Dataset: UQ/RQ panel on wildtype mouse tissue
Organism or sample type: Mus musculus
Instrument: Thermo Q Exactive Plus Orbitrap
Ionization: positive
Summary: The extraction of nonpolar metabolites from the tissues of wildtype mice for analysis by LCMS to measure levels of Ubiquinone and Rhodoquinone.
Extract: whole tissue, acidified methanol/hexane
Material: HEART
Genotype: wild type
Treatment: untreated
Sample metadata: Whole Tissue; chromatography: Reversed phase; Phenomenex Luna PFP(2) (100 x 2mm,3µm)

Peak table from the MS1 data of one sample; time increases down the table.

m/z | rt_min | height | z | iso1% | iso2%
918.696 | 5.68 | 1.2e4 | - | - | -
892.807 | 5.69 | 1.4e4 | - | - | -
774.436 | 5.70 | 2.2e4 | - | - | -
887.709 | 5.70 | 1.7e4 | - | - | -
748.550 | 5.70 | 1.2e4 | - | - | -
714.443 | 5.70 | 1.1e4 | - | - | -
858.664 | 5.71 | 1.9e4 | - | - | -
818.454 | 5.71 | 1.5e4 | - | - | -
861.607 | 5.71 | 1.3e4 | - | - | -
700.555 | 5.71 | 1.1e4 | - | - | -
965.709 | 5.71 | 1.1e4 | - | - | -
864.784 | 5.74 | 1.6e4 | - | - | -
665.583 | 5.74 | 1.5e4 | - | - | -
723.516 | 5.74 | 1.3e4 | - | - | -
996.806 | 5.75 | 2.0e4 | - | - | -
792.570 | 5.75 | 2.0e4 | - | - | -
677.468 | 5.75 | 1.5e4 | - | - | -
998.814 | 5.75 | 1.4e4 | - | - | -
900.705 | 5.76 | 2.1e4 | - | - | -
614.488 | 5.76 | 1.7e4 | - | - | -
872.747 | 5.77 | 1.4e4 | - | - | -
777.570 | 5.77 | 1.4e4 | - | - | -
859.680 | 5.77 | 1.3e4 | - | - | -
820.602 | 5.77 | 1.2e4 | - | - | -
903.733 | 5.77 | 1.1e4 | - | - | -
611.611 | 5.77 | 1.1e4 | - | - | -
914.746 | 5.78 | 1.6e4 | - | - | -
819.587 | 5.78 | 1.6e4 | - | - | -
841.668 | 5.78 | 1.4e4 | - | - | -
746.559 | 5.78 | 1.2e4 | - | - | -
993.727 | 5.79 | 2.8e4 | 1 | 70 | -
945.711 | 5.79 | 2.5e4 | - | - | -
643.365 | 5.79 | 2.0e4 | - | - | -
687.384 | 5.79 | 1.7e4 | - | - | -
731.559 | 5.79 | 1.3e4 | - | - | -
602.523 | 5.79 | 1.3e4 | - | - | -
978.761 | 5.79 | 1.2e4 | - | - | -
813.618 | 5.79 | 1.2e4 | - | - | -
621.434 | 5.80 | 2.7e4 | - | - | -
647.494 | 5.80 | 2.4e4 | - | - | -
918.684 | 5.80 | 2.3e4 | - | - | -
929.755 | 5.80 | 2.1e4 | 1 | 53 | -
983.682 | 5.80 | 1.8e4 | 1 | 63 | 53
932.692 | 5.80 | 1.7e4 | - | - | -
649.520 | 5.80 | 1.3e4 | - | - | -
721.502 | 5.80 | 1.2e4 | - | - | -
889.661 | 5.82 | 2.4e4 | - | - | -
886.702 | 5.82 | 2.4e4 | - | - | -
605.413 | 5.82 | 2.2e4 | - | - | -
670.421 | 5.82 | 1.8e4 | - | - | -
977.746 | 5.82 | 1.8e4 | - | - | -
649.418 | 5.82 | 1.6e4 | - | - | -
661.493 | 5.82 | 1.6e4 | - | - | -
793.574 | 5.82 | 1.3e4 | - | - | -
811.562 | 5.82 | 1.3e4 | - | - | -
879.606 | 5.83 | 2.0e4 | 1 | 56 | -
621.629 | 5.83 | 1.3e4 | 1 | 44 | -
612.504 | 5.83 | 1.1e4 | - | - | -
940.749 | 5.84 | 1.9e4 | - | - | -
757.466 | 5.84 | 1.4e4 | - | - | -
794.581 | 5.84 | 1.2e4 | - | - | -
995.723 | 5.84 | 1.2e4 | - | - | -
949.648 | 5.84 | 1.1e4 | - | - | -
775.574 | 5.85 | 1.8e4 | - | - | -
819.597 | 5.85 | 1.7e4 | - | - | -
931.691 | 5.85 | 1.6e4 | - | - | -
890.810 | 5.85 | 1.6e4 | - | - | -
645.506 | 5.85 | 1.3e4 | - | - | -
672.531 | 5.86 | 2.5e4 | - | - | -
635.464 | 5.86 | 1.9e4 | - | - | -
753.508 | 5.86 | 1.6e4 | - | - | -
643.371 | 5.87 | 1.6e4 | - | - | -
879.763 | 5.88 | 2.2e4 | - | - | -
959.686 | 5.89 | 2.8e4 | - | - | -
810.567 | 5.89 | 1.8e4 | 1 | 59 | -
949.232 | 5.89 | 1.6e4 | 1 | 50 | -
748.547 | 5.89 | 1.4e4 | - | - | -
962.723 | 5.89 | 1.1e4 | - | - | -
810.550 | 5.90 | 2.0e4 | - | - | -
845.755 | 5.90 | 1.6e4 | - | - | -
857.663 | 5.90 | 1.3e4 | - | - | -
839.654 | 5.91 | 2.4e4 | - | - | -
882.678 | 5.91 | 1.8e4 | - | - | -
747.541 | 5.91 | 1.2e4 | - | - | -
880.754 | 5.91 | 1.1e4 | - | - | -
849.704 | 5.92 | 2.2e4 | 1 | 74 | -
840.668 | 5.92 | 2.0e4 | - | - | -
626.396 | 5.92 | 1.5e4 | - | - | -
873.754 | 5.92 | 1.2e4 | - | - | -
622.416 | 5.92 | 1.1e4 | - | - | -
673.438 | 5.92 | 1.1e4 | - | - | -
844.745 | 5.94 | 2.7e4 | - | - | -
962.702 | 5.94 | 1.2e4 | - | - | -
679.481 | 5.95 | 2.5e4 | - | - | -
868.706 | 5.95 | 2.2e4 | - | - | -
792.560 | 5.95 | 2.0e4 | - | - | -
677.469 | 5.95 | 1.9e4 | - | - | -
600.476 | 5.95 | 1.8e4 | - | - | -
797.659 | 5.95 | 1.3e4 | - | - | -
761.580 | 5.95 | 1.1e4 | - | - | -
649.430 | 5.96 | 2.5e4 | - | - | -
647.474 | 5.96 | 2.0e4 | - | - | -
693.463 | 5.96 | 1.9e4 | - | - | -
881.648 | 5.96 | 1.9e4 | - | - | -
757.454 | 5.96 | 1.8e4 | - | - | -
686.541 | 5.96 | 1.8e4 | - | - | -
705.513 | 5.96 | 1.5e4 | - | - | -
926.709 | 5.96 | 1.3e4 | - | - | -
707.487 | 5.96 | 1.2e4 | - | - | -
975.761 | 5.96 | 1.1e4 | - | - | -
657.511 | 5.96 | 1.1e4 | - | - | -
619.430 | 5.97 | 2.3e4 | - | - | -
841.677 | 5.97 | 1.7e4 | - | - | -
796.541 | 5.97 | 1.5e4 | - | - | -
815.653 | 5.97 | 1.3e4 | 1 | 70 | -
930.711 | 5.97 | 1.2e4 | - | - | -
802.596 | 5.97 | 1.2e4 | - | - | -
639.408 | 5.97 | 1.1e4 | - | - | -
631.550 | 5.98 | 2.2e4 | - | - | -
914.748 | 5.98 | 1.6e4 | - | - | -
772.633 | 5.98 | 1.5e4 | - | - | -
751.517 | 5.98 | 1.4e4 | - | - | -
853.738 | 5.98 | 1.2e4 | 1 | 57 | -
994.708 | 5.98 | 1.1e4 | - | - | -
777.573 | 5.99 | 1.3e4 | - | - | -
661.483 | 5.99 | 1.2e4 | - | - | -
659.514 | 5.99 | 1.1e4 | - | - | -
751.508 | 6.00 | 1.4e4 | - | - | -
833.584 | 6.00 | 1.3e4 | - | - | -
750.529 | 6.01 | 1.3e4 | - | - | -
957.721 | 6.01 | 1.1e4 | - | - | -
656.521 | 6.01 | 1.1e4 | - | - | -
930.718 | 6.02 | 1.5e4 | - | - | -
614.482 | 6.02 | 1.5e4 | - | - | -
700.560 | 6.02 | 1.3e4 | - | - | -
889.671 | 6.02 | 1.2e4 | - | - | -
714.585 | 6.03 | 1.3e4 | - | - | -
836.586 | 6.03 | 1.2e4 | - | - | -
837.591 | 6.03 | 1.1e4 | - | - | -
929.729 | 6.04 | 2.6e4 | - | - | -
941.718 | 6.04 | 2.4e4 | - | - | -
649.427 | 6.04 | 2.1e4 | - | - | -
882.665 | 6.04 | 2.0e4 | - | - | -
967.668 | 6.04 | 1.9e4 | - | - | -
732.546 | 6.04 | 1.8e4 | - | - | -
726.459 | 6.04 | 1.6e4 | - | - | -
753.504 | 6.04 | 1.6e4 | - | - | -
889.655 | 6.04 | 1.5e4 | - | - | -
985.699 | 6.04 | 1.4e4 | 1 | 79 | -
993.705 | 6.04 | 1.4e4 | - | - | -
837.577 | 6.04 | 1.3e4 | - | - | -
770.609 | 6.04 | 1.2e4 | - | - | -
689.526 | 6.04 | 1.2e4 | - | - | -
675.501 | 6.04 | 1.2e4 | - | - | -
842.677 | 6.04 | 1.1e4 | - | - | -
648.468 | 6.04 | 1.1e4 | - | - | -
972.750 | 6.05 | 1.8e4 | 1 | 64 | -
974.815 | 6.05 | 1.6e4 | - | - | -
947.740 | 6.05 | 1.4e4 | - | - | -
785.580 | 6.05 | 1.2e4 | - | - | -
951.680 | 6.05 | 1.2e4 | - | - | -
761.579 | 6.05 | 1.1e4 | - | - | -
892.675 | 6.06 | 2.4e4 | - | - | -
857.658 | 6.06 | 1.5e4 | - | - | -
979.768 | 6.06 | 1.3e4 | - | - | -
692.619 | 6.06 | 1.2e4 | - | - | -
854.582 | 6.06 | 1.1e4 | - | - | -
684.564 | 6.06 | 1.1e4 | - | - | -
700.433 | 6.06 | 1.1e4 | - | - | -
742.616 | 6.06 | 1.1e4 | - | - | -
787.595 | 6.07 | 1.4e4 | - | - | -
753.513 | 6.09 | 1.3e4 | - | - | -
642.600 | 6.09 | 1.2e4 | - | - | -
905.631 | 6.10 | 1.9e4 | - | - | -
710.513 | 6.10 | 1.4e4 | - | - | -
815.653 | 6.10 | 1.2e4 | - | - | -
778.603 | 6.10 | 1.1e4 | - | - | -
865.676 | 6.11 | 1.9e4 | - | - | -
792.571 | 6.11 | 1.9e4 | - | - | -
886.687 | 6.11 | 1.8e4 | - | - | -
881.657 | 6.11 | 1.8e4 | - | - | -
882.676 | 6.11 | 1.7e4 | - | - | -
775.570 | 6.11 | 1.6e4 | - | - | -
635.467 | 6.11 | 1.4e4 | - | - | -
813.615 | 6.11 | 1.3e4 | - | - | -
626.582 | 6.12 | 2.0e4 | - | - | -
905.659 | 6.12 | 1.7e4 | - | - | -
732.553 | 6.12 | 1.7e4 | - | - | -
723.506 | 6.12 | 1.6e4 | - | - | -
767.529 | 6.12 | 1.5e4 | - | - | -
968.684 | 6.12 | 1.1e4 | - | - | -
871.728 | 6.13 | 1.9e4 | - | - | -
633.449 | 6.13 | 1.4e4 | - | - | -
801.602 | 6.13 | 1.3e4 | - | - | -
731.424 | 6.13 | 1.2e4 | - | - | -
936.705 | 6.14 | 2.0e4 | - | - | -
605.529 | 6.14 | 1.7e4 | - | - | -
814.645 | 6.14 | 1.2e4 | - | - | -
799.584 | 6.14 | 1.2e4 | - | - | -
950.642 | 6.14 | 1.1e4 | - | - | -
